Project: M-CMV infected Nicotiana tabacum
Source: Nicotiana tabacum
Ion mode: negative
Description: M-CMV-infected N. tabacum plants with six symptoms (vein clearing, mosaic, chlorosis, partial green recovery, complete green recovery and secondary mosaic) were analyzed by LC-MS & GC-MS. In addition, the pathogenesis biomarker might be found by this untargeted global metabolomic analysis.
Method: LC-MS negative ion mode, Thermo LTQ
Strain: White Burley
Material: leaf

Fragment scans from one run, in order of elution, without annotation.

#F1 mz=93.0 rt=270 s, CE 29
90.9 1
92.7 100

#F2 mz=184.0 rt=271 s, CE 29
88.8 65
91.8 23
120.9 22
132.8 18
138.9 17
145.9 34
146.9 38
152.9 18
164.7 100
166.0 90

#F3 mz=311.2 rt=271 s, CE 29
267.1 80
268.2 12
293.1 100
294.2 17

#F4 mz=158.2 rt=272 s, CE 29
114.8 1
138.9 1
158.0 100

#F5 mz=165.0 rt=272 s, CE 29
74.8 19
92.9 29
101.9 18
120.8 31
132.9 46
136.0 24
136.8 100
147.0 39
148.7 79
165.0 30

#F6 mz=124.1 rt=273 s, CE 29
59.8 9
61.7 100
79.5 97
90.7 12
91.9 11
92.9 4
95.0 7
103.8 11
104.8 30
123.9 92

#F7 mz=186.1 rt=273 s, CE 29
91.9 22
92.7 27
123.9 41
124.8 22
140.9 17
146.9 45
147.9 42
166.0 28
166.9 100
168.0 60

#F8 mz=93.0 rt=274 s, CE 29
61.0 1
73.9 1
93.0 100

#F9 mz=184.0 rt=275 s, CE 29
88.8 55
115.8 26
119.7 19
120.8 33
132.8 29
139.0 32
146.0 32
147.0 23
165.0 82
166.0 100

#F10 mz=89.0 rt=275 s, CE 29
87.8 13
88.7 100

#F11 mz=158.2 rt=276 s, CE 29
112.9 1
114.9 2
158.1 100

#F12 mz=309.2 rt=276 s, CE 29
171.1 9
291.1 100

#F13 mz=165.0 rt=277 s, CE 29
73.8 29
92.9 29
100.8 27
120.9 42
132.9 49
135.9 27
136.9 100
146.9 29
148.9 61
164.9 34

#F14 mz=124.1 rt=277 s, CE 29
59.7 7
61.2 15
61.8 82
79.3 45
79.9 48
90.8 16
91.8 10
104.9 40
105.9 12
123.9 100

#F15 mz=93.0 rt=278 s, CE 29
59.9 1
64.0 1
73.9 1
92.8 100

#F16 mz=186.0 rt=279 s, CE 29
91.9 18
92.9 16
124.0 28
125.0 26
140.9 20
146.9 36
147.9 40
165.9 35
167.0 100
168.0 44

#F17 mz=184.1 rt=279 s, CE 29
88.8 49
120.8 20
124.0 19
139.1 23
140.1 26
145.9 27
146.9 26
154.1 18
164.9 77
166.0 100

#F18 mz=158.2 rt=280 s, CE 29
112.9 1
114.9 2
128.9 1
158.0 100

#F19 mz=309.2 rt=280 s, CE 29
171.0 2
211.1 13
291.2 100
292.2 3

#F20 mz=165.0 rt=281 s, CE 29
92.8 18
100.8 18
101.9 22
121.0 25
132.9 37
136.0 23
136.9 100
146.9 30
148.9 68
165.0 24

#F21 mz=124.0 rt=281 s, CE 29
59.0 2
59.8 8
61.7 100
79.7 62
90.8 16
91.7 6
92.8 3
103.6 4
104.8 27
123.7 88

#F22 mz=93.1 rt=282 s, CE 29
90.9 1
92.8 100

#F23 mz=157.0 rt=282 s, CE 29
112.9 1
139.0 1
157.0 100

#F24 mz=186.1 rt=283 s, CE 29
90.9 15
91.7 20
123.8 43
124.9 22
141.0 53
146.9 27
147.9 35
165.9 30
166.9 100
168.0 39

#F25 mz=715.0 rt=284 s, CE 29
669.3 3
670.6 14
671.3 100
683.2 3

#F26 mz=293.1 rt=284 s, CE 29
221.1 35
236.0 100

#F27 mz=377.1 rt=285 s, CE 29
293.1 100
315.0 31
358.7 5

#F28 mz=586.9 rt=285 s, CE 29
221.2 17
236.1 32
293.1 100

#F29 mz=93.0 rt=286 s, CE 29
73.0 1
73.9 1
92.8 100

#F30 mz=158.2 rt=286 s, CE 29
113.0 1
114.9 2
128.9 1
139.0 1
158.1 100

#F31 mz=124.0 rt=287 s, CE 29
59.8 6
61.7 100
79.6 69
90.7 11
91.9 11
92.8 5
104.0 7
105.0 24
106.0 3
123.8 86

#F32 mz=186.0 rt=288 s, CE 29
91.9 25
92.8 27
123.9 37
124.9 37
141.0 24
146.9 52
148.0 40
166.0 36
166.8 100
167.9 46

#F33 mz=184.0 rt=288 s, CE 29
88.9 31
90.0 14
120.1 14
120.9 21
138.9 25
144.7 13
146.0 28
146.9 36
164.9 68
165.9 100

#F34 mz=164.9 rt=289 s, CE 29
73.6 39
92.6 53
101.9 25
121.0 39
132.8 42
136.0 39
136.9 100
147.0 33
149.0 97
165.1 46

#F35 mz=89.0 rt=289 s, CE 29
71.0 1
88.8 100

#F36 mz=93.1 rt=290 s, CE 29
90.9 1
92.8 100

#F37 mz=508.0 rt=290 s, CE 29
346.0 12
390.0 100
391.1 3

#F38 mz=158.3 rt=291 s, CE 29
112.9 1
114.8 5
128.9 1
139.0 1
158.1 100

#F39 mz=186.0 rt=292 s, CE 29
91.9 28
92.9 21
121.8 24
124.0 33
124.9 26
146.8 51
147.9 42
166.0 38
167.0 100
168.0 42

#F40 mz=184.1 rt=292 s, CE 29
88.9 39
114.9 13
120.9 22
123.8 13
139.0 18
140.9 28
145.9 30
146.9 22
165.0 68
165.9 100

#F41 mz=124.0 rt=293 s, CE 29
61.8 100
77.9 5
78.9 6
79.6 89
90.8 15
91.8 9
103.9 6
105.0 19
108.9 4
123.8 77

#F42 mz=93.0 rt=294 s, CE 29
72.9 1
73.9 1
92.7 100

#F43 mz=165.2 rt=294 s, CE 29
73.8 29
74.8 34
92.8 29
100.8 31
120.9 42
132.9 64
136.9 100
146.8 34
148.8 100
165.2 42

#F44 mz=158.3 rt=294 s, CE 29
111.9 1
113.0 1
114.7 6
158.0 100

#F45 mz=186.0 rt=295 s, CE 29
90.8 23
91.8 23
92.7 25
123.9 47
124.8 23
147.0 49
147.9 45
166.0 38
167.0 100
167.9 52

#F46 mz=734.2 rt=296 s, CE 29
571.5 46
603.7 28
614.7 32
655.8 38
687.6 44
689.2 90
690.0 65
702.5 100
716.2 58
717.3 61

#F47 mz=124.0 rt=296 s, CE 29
59.9 4
61.7 71
79.7 68
90.8 11
91.9 7
104.1 9
104.9 18
106.0 7
108.9 2
123.9 100

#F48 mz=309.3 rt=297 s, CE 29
155.0 8
171.0 12
193.1 7
247.1 40
248.2 6
265.2 14
273.1 5
281.1 13
291.2 100
292.2 17

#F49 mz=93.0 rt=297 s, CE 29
91.0 1
92.7 100

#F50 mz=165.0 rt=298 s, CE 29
73.7 31
74.8 32
92.8 33
120.8 30
132.9 38
136.0 37
136.8 100
147.0 30
148.9 91
165.0 54

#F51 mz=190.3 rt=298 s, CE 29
189.1 8
190.1 100

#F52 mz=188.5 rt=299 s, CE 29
125.0 100
138.1 13
143.4 18
144.1 36
148.2 15
162.9 23
168.1 14
169.1 81
170.1 32
171.3 12

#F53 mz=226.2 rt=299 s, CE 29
181.1 10
198.0 31
199.1 4
208.2 100
209.1 96
210.2 12

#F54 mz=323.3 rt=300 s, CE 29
305.2 100
306.1 12

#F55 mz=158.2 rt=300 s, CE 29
112.8 1
114.9 4
138.9 1
140.9 1
158.0 100

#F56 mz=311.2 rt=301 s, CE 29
171.1 97
185.1 10
201.1 58
213.1 50
269.3 51
270.3 11
275.1 42
292.1 27
293.2 100
294.2 18

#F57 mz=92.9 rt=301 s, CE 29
91.8 5
92.7 100

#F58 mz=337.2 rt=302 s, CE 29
104.9 5
110.9 2
122.9 41
124.9 22
137.0 3
140.9 100
195.1 18
217.1 4
319.1 31

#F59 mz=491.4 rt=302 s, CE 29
233.0 17
235.2 17
251.1 97
252.2 15
277.2 100
278.1 13
295.1 13
455.3 17
473.3 63
474.4 18

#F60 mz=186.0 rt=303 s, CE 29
90.8 24
92.9 28
123.9 28
125.0 25
140.9 22
146.9 42
147.9 32
165.8 38
166.9 100
167.9 54

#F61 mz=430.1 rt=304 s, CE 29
312.0 100
313.1 3
340.1 5
352.1 2
370.1 22
386.2 2

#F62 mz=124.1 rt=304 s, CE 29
59.8 12
61.7 84
79.2 29
79.9 47
90.8 22
91.9 6
96.9 8
103.7 5
104.9 17
123.8 100

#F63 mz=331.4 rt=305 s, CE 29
313.2 100
314.3 22
331.3 26

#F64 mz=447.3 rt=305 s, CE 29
148.8 7
158.9 6
178.9 2
241.1 3
347.2 11
348.2 2
417.2 23
418.2 5
432.3 5
447.2 100

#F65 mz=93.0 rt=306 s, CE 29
72.9 1
73.9 1
92.8 100

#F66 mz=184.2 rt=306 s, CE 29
88.9 39
89.9 18
90.8 21
120.9 28
123.9 19
138.8 22
145.9 36
147.0 39
164.8 43
165.9 100

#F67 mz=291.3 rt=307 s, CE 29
124.8 7
171.0 12
185.1 100
186.1 8
197.0 14
209.1 7
247.2 19
273.2 53
274.1 10
289.2 7

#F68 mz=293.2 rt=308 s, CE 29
171.1 25
185.0 6
186.1 2
197.0 2
236.2 3
274.3 3
275.1 100
276.2 3

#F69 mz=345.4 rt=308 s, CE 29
313.3 100
314.2 23
327.3 4
331.2 28
332.4 8

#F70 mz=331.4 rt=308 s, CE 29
313.3 100
314.3 24
331.3 27

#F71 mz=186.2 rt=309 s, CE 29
91.7 27
92.8 21
123.9 33
125.0 28
146.9 39
147.9 35
165.8 32
166.9 100
168.1 44
186.2 20

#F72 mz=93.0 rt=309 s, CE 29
91.7 5
92.7 100

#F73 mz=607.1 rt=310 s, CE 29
435.0 5
463.1 4
477.0 3
481.1 3
505.1 5
519.0 17
523.1 100
537.1 68
547.0 16
565.2 31

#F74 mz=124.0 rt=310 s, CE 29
59.9 7
61.7 100
79.5 68
90.7 13
91.9 5
103.9 4
105.0 12
105.9 4
123.9 83

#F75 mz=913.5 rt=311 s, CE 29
277.2 34
287.1 8
361.1 5
379.0 84
397.2 60
415.2 10
635.2 85
653.3 37
657.2 100
675.5 26

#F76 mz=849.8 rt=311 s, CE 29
596.3 4
700.8 27
701.6 100
702.7 25
726.9 7
727.5 12
772.2 10
786.7 12
798.3 6
804.4 6

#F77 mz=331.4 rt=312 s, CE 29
313.4 100
314.3 18
331.3 25

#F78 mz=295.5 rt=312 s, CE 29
171.0 75
172.1 7
179.0 2
185.0 4
186.1 3
237.2 3
251.2 3
277.1 100
278.2 19
295.3 5

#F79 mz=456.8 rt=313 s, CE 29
216.2 20
242.1 54
352.3 28
382.2 15
395.3 100
396.1 25
411.5 27
412.7 67
413.6 28
437.5 25

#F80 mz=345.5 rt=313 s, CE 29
313.3 100
314.3 23
327.3 3
331.3 29
332.3 8

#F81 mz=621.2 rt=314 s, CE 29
449.0 2
477.2 4
519.2 5
533.1 3
537.1 100
551.1 17
561.0 7
579.2 16

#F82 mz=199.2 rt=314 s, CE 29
180.9 2
199.1 100

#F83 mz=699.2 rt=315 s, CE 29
655.4 100

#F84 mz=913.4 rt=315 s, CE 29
277.0 26
305.1 7
379.1 100
397.3 60
415.3 9
543.3 6
635.2 92
653.3 35
657.2 94
675.3 31

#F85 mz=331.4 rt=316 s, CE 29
313.3 100
314.3 23
331.3 26

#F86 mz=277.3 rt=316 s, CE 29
191.0 2
192.1 3
206.1 2
233.1 100
234.2 17

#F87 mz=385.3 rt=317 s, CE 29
148.9 6
156.9 6
178.9 3
355.2 100
356.2 21

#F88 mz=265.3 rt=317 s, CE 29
96.8 100
265.1 4

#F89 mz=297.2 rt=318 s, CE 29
169.9 3
182.9 71
184.0 10
197.1 3
197.9 5
212.0 4
233.3 4
253.2 2
279.2 3
297.1 100

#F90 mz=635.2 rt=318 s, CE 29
449.2 2
467.3 4
491.1 3
533.2 3
551.1 100
575.0 4
593.2 9

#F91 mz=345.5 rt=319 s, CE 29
313.2 100
314.2 24
327.2 2
331.3 29
332.3 8

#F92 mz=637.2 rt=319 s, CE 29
449.0 4
491.1 4
533.0 13
534.0 6
551.0 100
552.1 90
575.0 8
576.1 5
593.1 11
594.1 9

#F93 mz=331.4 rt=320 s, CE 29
313.3 100
314.2 23
331.3 27

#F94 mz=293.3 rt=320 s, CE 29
139.0 28
153.0 21
191.0 31
231.2 9
236.1 16
245.1 100
246.1 21
247.1 70
248.3 17
275.2 33

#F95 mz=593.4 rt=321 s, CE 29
223.0 6
240.9 12
277.1 6
315.1 25
333.2 3
467.1 4
491.0 3
509.1 46
533.0 4
551.0 100

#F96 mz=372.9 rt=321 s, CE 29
311.1 100
329.3 3
340.6 4
341.3 72
342.4 5
354.3 6
355.4 9
356.1 8
359.2 26
362.4 2

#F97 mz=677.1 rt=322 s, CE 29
397.2 4
509.2 6
533.1 6
593.1 100
617.0 5
635.1 9

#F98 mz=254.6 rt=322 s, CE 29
141.0 1
233.3 2
234.2 11
235.3 2
254.4 100

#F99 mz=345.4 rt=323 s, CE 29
313.4 100
314.3 21
331.3 28
332.4 8

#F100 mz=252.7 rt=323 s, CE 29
209.4 8
232.2 24
233.3 100
234.3 4
237.2 2
252.3 87
